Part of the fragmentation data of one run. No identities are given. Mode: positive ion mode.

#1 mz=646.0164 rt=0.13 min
328.932: 10
356.887: 6
441.298: 5
443.806: 6
478.859: 5
509.166: 5
531.253: 6
571.742: 8
588.389: 6
621.994: 6
644.013: 100
646.018: 7

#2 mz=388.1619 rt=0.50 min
120.081: 3
136.016: 3
153.041: 51
154.025: 3
154.043: 4
223.082: 100
224.085: 10

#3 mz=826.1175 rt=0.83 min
146.061: 2
188.071: 32
189.073: 4
205.097: 7
622.029: 100
623.034: 13
624.037: 2

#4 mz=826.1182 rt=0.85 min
146.060: 3
188.071: 29
189.074: 3
205.097: 9
540.005: 2
622.029: 100
623.032: 13
624.031: 2

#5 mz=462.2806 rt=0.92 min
84.084: 6
110.073: 7
128.072: 16
130.086: 13
138.128: 48
139.133: 8
146.062: 6
165.087: 6
174.153: 6
184.133: 100
185.136: 27
188.070: 22
198.092: 6
217.087: 6
225.123: 14
227.141: 6
243.139: 7
279.154: 29
286.164: 8
301.010: 6
313.177: 8
331.184: 19

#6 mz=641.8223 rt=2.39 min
101.068: 60
136.075: 100
142.050: 57
149.062: 76
185.089: 82
203.106: 96
230.116: 57
237.126: 73
257.161: 55
297.078: 57
342.091: 63
348.148: 67
365.180: 68
380.089: 72
388.226: 59
408.711: 56
429.095: 65
479.432: 58
516.053: 78
582.024: 61
602.016: 59
617.327: 63

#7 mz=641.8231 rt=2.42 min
130.070: 53
130.087: 40
136.074: 100
157.098: 32
175.111: 34
176.070: 32
186.119: 44
196.062: 36
223.035: 38
229.071: 39
268.153: 33
298.161: 41
317.226: 32
348.155: 47
359.962: 38
366.170: 31
393.074: 32
440.119: 32
500.208: 37
576.042: 36
581.116: 32
606.025: 31

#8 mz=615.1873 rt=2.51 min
130.052: 4
143.118: 3
156.021: 3
204.091: 3
227.154: 3
279.095: 4
301.072: 12
302.075: 6
328.042: 3
335.252: 3
337.104: 100
338.103: 13
339.081: 5
339.113: 4
342.228: 4
344.051: 3
355.191: 3
446.205: 3
455.097: 3
461.244: 3
504.670: 3
549.036: 3

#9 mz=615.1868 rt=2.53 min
189.022: 6
197.019: 5
276.141: 7
286.154: 7
290.942: 6
301.067: 31
302.058: 6
302.088: 7
337.103: 100
338.108: 12
338.205: 6
377.074: 6
394.976: 6
405.091: 9
418.060: 6
422.170: 7
424.053: 7
446.866: 6
464.922: 6
477.181: 6
508.763: 7
571.223: 5

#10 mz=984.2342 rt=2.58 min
51.037: 7
148.044: 5
204.083: 5
210.087: 4
336.175: 5
363.214: 46
364.218: 14
381.125: 5
381.217: 7
406.222: 4
408.125: 4
515.100: 5
521.082: 7
534.101: 4
578.976: 4
593.108: 6
644.010: 100
644.103: 4
645.014: 24
741.300: 6
760.184: 10
836.769: 4

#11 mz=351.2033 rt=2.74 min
95.008: 6
123.056: 100
131.003: 6
132.078: 6
170.060: 11
172.072: 5
184.136: 6
187.046: 6
192.167: 6
203.088: 8
203.118: 6
205.087: 7
206.116: 6
208.144: 10
211.095: 9
212.970: 6
220.129: 6
236.141: 11
259.142: 8
287.949: 6
303.164: 7
338.075: 6

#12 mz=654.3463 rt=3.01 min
113.069: 7
155.081: 19
187.072: 14
212.137: 26
213.123: 8
231.101: 9
240.134: 24
243.133: 16
261.144: 18
284.123: 58
285.129: 12
300.160: 6
302.159: 8
318.170: 11
336.138: 6
397.210: 20
403.127: 6
415.219: 100
416.223: 21
417.217: 6
449.153: 8
527.192: 6

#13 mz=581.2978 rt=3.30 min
101.073: 8
120.082: 62
159.075: 6
187.072: 7
200.101: 9
225.171: 12
231.111: 15
248.142: 5
265.153: 22
269.159: 8
283.159: 6
287.217: 5
296.134: 5
313.238: 9
314.130: 11
314.233: 5
340.671: 10
349.680: 6
368.193: 17
385.219: 100
386.224: 22
565.311: 7

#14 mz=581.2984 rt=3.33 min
101.073: 15
120.046: 6
120.082: 100
134.095: 7
151.078: 7
178.085: 7
186.087: 7
200.102: 10
225.168: 9
248.133: 11
265.154: 25
266.152: 8
270.201: 10
283.156: 14
287.217: 7
313.236: 23
326.180: 8
330.145: 8
334.220: 7
385.221: 70
386.224: 12
482.266: 7

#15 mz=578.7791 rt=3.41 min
120.080: 26
136.076: 40
137.079: 7
171.111: 7
199.075: 7
200.113: 10
217.087: 14
217.118: 100
218.122: 7
255.095: 16
283.142: 27
284.148: 12
286.103: 12
296.115: 8
297.109: 10
304.114: 18
311.138: 23
314.140: 9
316.152: 7
327.202: 7
362.129: 10
449.164: 11

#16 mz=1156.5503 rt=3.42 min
217.118: 25
283.144: 11
304.116: 13
331.159: 23
431.237: 19
480.213: 11
596.234: 36
614.248: 16
681.329: 11
700.339: 12
709.313: 36
710.323: 16
727.338: 18
728.316: 14
728.346: 13
808.391: 14
826.401: 21
922.430: 12
923.413: 12
940.449: 40
941.432: 17
1156.551: 100

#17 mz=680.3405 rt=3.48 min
114.055: 6
136.078: 19
141.051: 6
191.071: 6
249.155: 7
256.150: 6
330.106: 8
377.183: 11
378.093: 6
393.988: 8
410.832: 6
414.118: 7
448.221: 6
463.176: 7
469.157: 6
519.067: 9
527.670: 6
553.172: 6
606.105: 6
622.032: 100
623.022: 8
625.275: 7

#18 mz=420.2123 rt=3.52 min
112.113: 6
146.095: 39
147.091: 5
166.085: 9
175.088: 10
179.090: 10
180.103: 11
193.097: 75
194.080: 5
194.100: 9
205.097: 10
247.143: 7
248.152: 8
249.161: 40
251.105: 6
259.182: 8
275.142: 8
293.149: 14
294.157: 100
295.158: 36
296.161: 6
418.231: 11

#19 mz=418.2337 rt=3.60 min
162.090: 7
166.086: 5
167.094: 5
179.093: 10
180.102: 9
193.098: 73
194.101: 9
205.096: 19
206.119: 4
220.136: 5
222.065: 6
233.092: 7
233.135: 6
248.145: 5
249.159: 40
250.165: 6
276.145: 6
293.147: 24
294.157: 100
295.160: 13
319.166: 6
418.234: 11

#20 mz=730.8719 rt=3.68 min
120.081: 62
121.085: 16
132.098: 14
159.074: 17
187.071: 39
203.137: 24
219.149: 58
313.232: 15
318.169: 15
362.169: 30
385.221: 100
386.223: 28
393.709: 15
449.223: 22
522.756: 26
523.255: 23
622.035: 20
629.806: 24
630.304: 16
698.342: 55
699.349: 21
700.342: 16

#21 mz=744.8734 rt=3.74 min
112.113: 10
120.080: 7
136.075: 23
162.091: 45
163.097: 6
262.139: 6
275.174: 100
276.177: 21
283.142: 6
303.169: 38
304.173: 12
412.180: 6
420.209: 11
431.231: 13
514.268: 5
532.274: 6
534.252: 13
647.336: 12
661.338: 5
735.871: 5
736.366: 7
744.875: 9

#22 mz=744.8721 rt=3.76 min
112.112: 7
162.092: 49
247.175: 7
271.057: 6
275.176: 100
276.178: 10
283.151: 7
303.172: 29
304.174: 6
311.147: 6
318.143: 8
319.156: 9
381.165: 5
388.160: 6
420.212: 8
431.229: 21
455.106: 6
499.206: 8
514.268: 6
534.249: 17
647.336: 5
744.866: 9

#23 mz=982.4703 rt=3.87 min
169.099: 17
187.142: 10
199.106: 26
215.138: 19
227.102: 37
229.120: 18
233.128: 9
254.148: 12
298.140: 18
356.147: 58
358.158: 9
376.169: 9
387.190: 23
413.168: 11
473.223: 100
474.226: 33
500.273: 27
676.326: 9
694.326: 11
797.406: 31
798.406: 19
799.404: 12

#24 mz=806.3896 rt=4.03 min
120.080: 27
175.120: 15
187.144: 36
215.138: 26
217.082: 24
219.148: 22
227.066: 26
245.077: 100
246.079: 18
247.145: 30
310.210: 19
326.135: 21
328.221: 21
344.145: 98
361.188: 25
429.234: 16
439.221: 19
457.232: 21
719.369: 24
773.344: 58
773.846: 39
774.346: 24

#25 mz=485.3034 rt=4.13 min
104.053: 12
119.084: 12
133.031: 28
150.065: 13
156.074: 18
168.103: 24
183.101: 18
194.117: 13
211.065: 13
225.122: 11
229.117: 14
233.154: 17
237.144: 13
253.193: 12
343.098: 12
353.248: 19
355.202: 12
359.159: 17
374.810: 13
469.246: 12
483.271: 12
485.307: 100

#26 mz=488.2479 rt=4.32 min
108.045: 7
110.107: 9
126.036: 8
155.086: 8
172.044: 37
181.089: 7
183.117: 10
197.131: 9
238.095: 10
274.091: 10
307.059: 8
311.202: 13
321.224: 7
353.240: 8
357.240: 9
439.803: 7
467.210: 8
470.234: 28
471.228: 7
485.313: 33
486.313: 9
488.248: 100

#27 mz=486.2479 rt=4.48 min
129.102: 3
146.107: 2
159.118: 3
196.111: 17
197.118: 100
198.121: 15
199.121: 3
209.130: 2
211.141: 3
227.143: 3
249.152: 3
327.191: 3
337.255: 8
338.261: 2
351.242: 2
355.264: 3
411.249: 4
412.279: 3
430.297: 3
431.292: 3
432.301: 2
471.318: 3

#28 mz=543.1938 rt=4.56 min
164.077: 6
166.090: 8
234.052: 6
261.100: 6
295.166: 6
410.205: 7
423.165: 8
427.213: 52
428.174: 6
428.221: 14
443.188: 16
444.197: 9
445.225: 100
446.230: 42
447.238: 10
463.234: 26
464.242: 27
525.181: 43
526.182: 7
526.277: 6
527.180: 7
543.194: 48

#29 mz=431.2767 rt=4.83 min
135.112: 5
139.046: 5
145.069: 6
159.117: 7
168.002: 5
171.118: 6
176.147: 8
177.128: 7
190.129: 6
203.151: 7
213.160: 9
225.169: 7
227.178: 6
255.206: 7
355.326: 5
370.151: 5
385.157: 6
386.265: 5
413.301: 7
428.275: 6
429.263: 12
431.273: 100

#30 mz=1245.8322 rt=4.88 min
355.260: 5
373.273: 7
424.306: 2
427.246: 3
429.261: 100
430.263: 25
431.276: 89
432.279: 21
433.286: 3
447.271: 45
448.276: 12
449.283: 5
631.402: 3
631.904: 2
632.404: 3
835.532: 17
836.536: 10
837.052: 2
837.546: 19
838.549: 8
839.556: 3

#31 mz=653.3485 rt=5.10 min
120.082: 28
149.099: 11
166.087: 34
167.085: 8
182.083: 8
213.164: 17
227.144: 10
319.242: 21
337.251: 73
338.255: 43
354.108: 8
502.330: 100
502.389: 8
503.331: 52
504.338: 11
520.341: 40
521.346: 15
538.356: 21
554.249: 8
560.334: 22
622.040: 12
638.310: 9

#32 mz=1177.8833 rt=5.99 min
143.086: 3
147.115: 3
150.135: 3
204.089: 3
272.117: 4
315.228: 8
316.233: 3
357.176: 4
357.279: 100
358.280: 21
359.278: 3
373.272: 3
375.289: 15
380.175: 3
413.264: 3
415.273: 3
447.250: 3
540.339: 3
785.589: 10
858.778: 4
879.526: 3
1088.312: 4

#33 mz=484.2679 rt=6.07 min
102.057: 8
130.066: 5
151.150: 6
184.898: 6
188.029: 13
196.110: 10
196.941: 5
197.118: 100
198.122: 9
210.128: 14
211.133: 99
212.139: 38
222.061: 6
233.171: 6
262.967: 6
289.223: 5
319.098: 5
413.754: 5
429.746: 6
469.236: 8
470.257: 6
484.270: 68

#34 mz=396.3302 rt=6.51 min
95.089: 6
131.000: 9
151.000: 9
157.103: 7
158.979: 5
171.010: 6
174.989: 5
179.013: 8
188.147: 7
189.004: 7
191.003: 8
201.004: 5
203.016: 8
228.026: 6
231.040: 6
237.041: 7
296.294: 100
297.299: 8
317.171: 5
335.186: 22
337.144: 5
353.206: 11

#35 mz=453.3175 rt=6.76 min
92.061: 5
115.038: 8
141.071: 5
146.102: 5
149.093: 5
157.122: 5
158.093: 6
166.051: 8
183.103: 5
183.117: 6
204.949: 5
224.939: 5
229.905: 5
243.218: 6
283.077: 6
304.860: 5
360.197: 5
361.279: 12
388.285: 7
389.286: 5
418.307: 5
453.319: 100

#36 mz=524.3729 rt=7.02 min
81.073: 4
109.103: 4
120.081: 67
121.083: 5
135.117: 4
137.098: 3
149.135: 5
161.133: 5
166.086: 100
167.091: 7
173.134: 7
205.162: 4
215.181: 5
241.201: 5
267.215: 4
323.275: 25
324.279: 4
341.284: 18
342.281: 4
506.366: 22
507.363: 7
521.304: 4

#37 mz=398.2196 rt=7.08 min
130.998: 22
157.015: 17
167.036: 21
170.995: 37
173.011: 27
174.991: 60
185.011: 66
187.008: 18
187.026: 17
189.007: 72
191.000: 29
195.063: 17
199.026: 32
203.021: 60
205.016: 20
215.057: 36
335.164: 57
336.167: 22
337.180: 38
353.178: 40
355.193: 100
356.195: 19

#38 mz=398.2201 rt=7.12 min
145.018: 20
170.993: 39
172.992: 34
174.992: 46
185.009: 38
189.007: 100
190.999: 19
191.017: 19
199.025: 60
203.023: 39
205.017: 29
213.040: 40
215.054: 33
217.041: 21
229.068: 19
296.295: 25
335.164: 56
337.179: 43
339.220: 27
353.175: 25
355.191: 60
356.199: 23

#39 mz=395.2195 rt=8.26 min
116.981: 23
130.998: 28
148.960: 27
156.979: 23
158.994: 27
163.025: 17
170.994: 33
173.011: 24
174.990: 100
177.004: 39
181.050: 22
185.008: 33
187.026: 15
189.006: 91
191.001: 29
195.068: 15
199.025: 20
201.025: 16
203.022: 40
217.034: 16
347.184: 19
367.200: 17

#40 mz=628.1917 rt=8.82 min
167.058: 8
223.065: 33
225.042: 23
228.043: 9
267.000: 16
268.999: 9
281.053: 15
285.007: 29
286.000: 7
287.001: 8
298.090: 8
299.062: 84
300.061: 25
301.055: 12
303.020: 15
355.069: 100
356.070: 44
357.072: 15
359.026: 22
360.028: 20
371.101: 11
373.087: 10

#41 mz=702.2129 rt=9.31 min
167.051: 7
184.075: 20
223.063: 52
225.044: 15
227.042: 8
281.054: 11
285.006: 32
299.063: 61
300.062: 10
301.058: 11
303.013: 12
341.017: 9
355.069: 100
356.071: 28
357.074: 13
359.030: 40
360.027: 17
371.099: 19
373.079: 15
429.086: 23
431.096: 7
445.127: 7

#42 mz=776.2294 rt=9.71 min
167.057: 16
223.064: 27
225.042: 13
268.973: 8
281.053: 11
285.010: 17
286.015: 9
299.062: 57
300.063: 13
301.063: 9
341.018: 10
355.069: 100
356.067: 37
357.072: 18
359.026: 43
360.024: 10
371.101: 21
372.104: 10
373.081: 21
429.099: 7
430.081: 10
445.115: 10

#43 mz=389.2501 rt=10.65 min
135.020: 6
158.011: 5
161.017: 6
184.888: 6
275.166: 5
288.009: 5
297.194: 5
315.213: 5
387.212: 10
389.250: 100

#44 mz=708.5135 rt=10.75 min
184.888: 3
190.911: 3
227.087: 3
268.966: 3
371.251: 3
384.138: 3
439.202: 17
440.205: 5
495.269: 95
496.272: 21
496.366: 3
497.266: 6
551.327: 100
552.324: 23
553.338: 5
572.054: 3
607.391: 95
608.393: 31
609.417: 3
663.456: 52
664.460: 20
665.464: 6

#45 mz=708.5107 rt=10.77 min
96.922: 3
132.987: 3
158.958: 2
175.045: 2
218.000: 2
286.089: 2
287.830: 2
383.140: 3
439.197: 15
495.268: 98
495.362: 2
496.264: 28
497.272: 10
551.328: 100
552.333: 32
553.331: 17
607.389: 91
608.392: 41
609.393: 10
663.451: 64
664.457: 32
665.456: 8

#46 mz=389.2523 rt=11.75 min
134.022: 8
140.103: 6
191.027: 6
210.991: 5
216.114: 6
235.137: 6
277.154: 7
303.095: 6
331.167: 8
333.016: 8
341.228: 6
387.234: 23
389.250: 100

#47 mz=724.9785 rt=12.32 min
540.992: 2
562.011: 5
582.018: 19
583.013: 2
602.019: 10
613.388: 2
637.953: 9
643.941: 3
663.948: 4
681.956: 20
682.961: 2
683.952: 26
684.948: 4
685.946: 13
686.958: 3
701.961: 100
702.963: 16
703.958: 53
704.947: 2
711.959: 12
713.962: 5
724.977: 5

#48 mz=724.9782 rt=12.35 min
121.966: 5
582.014: 7
602.018: 7
637.946: 3
639.951: 2
663.949: 3
681.953: 11
682.952: 2
683.951: 23
685.947: 6
686.954: 3
701.960: 100
702.963: 11
703.959: 38
704.966: 3
711.951: 8
712.964: 3
713.950: 3
724.976: 3

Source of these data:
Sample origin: Mus musculus
Instrument: impact
Method: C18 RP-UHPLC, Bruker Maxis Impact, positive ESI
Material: caecum tissue
Extract: methanol-water (1:1)
Health: healthy
Dataset: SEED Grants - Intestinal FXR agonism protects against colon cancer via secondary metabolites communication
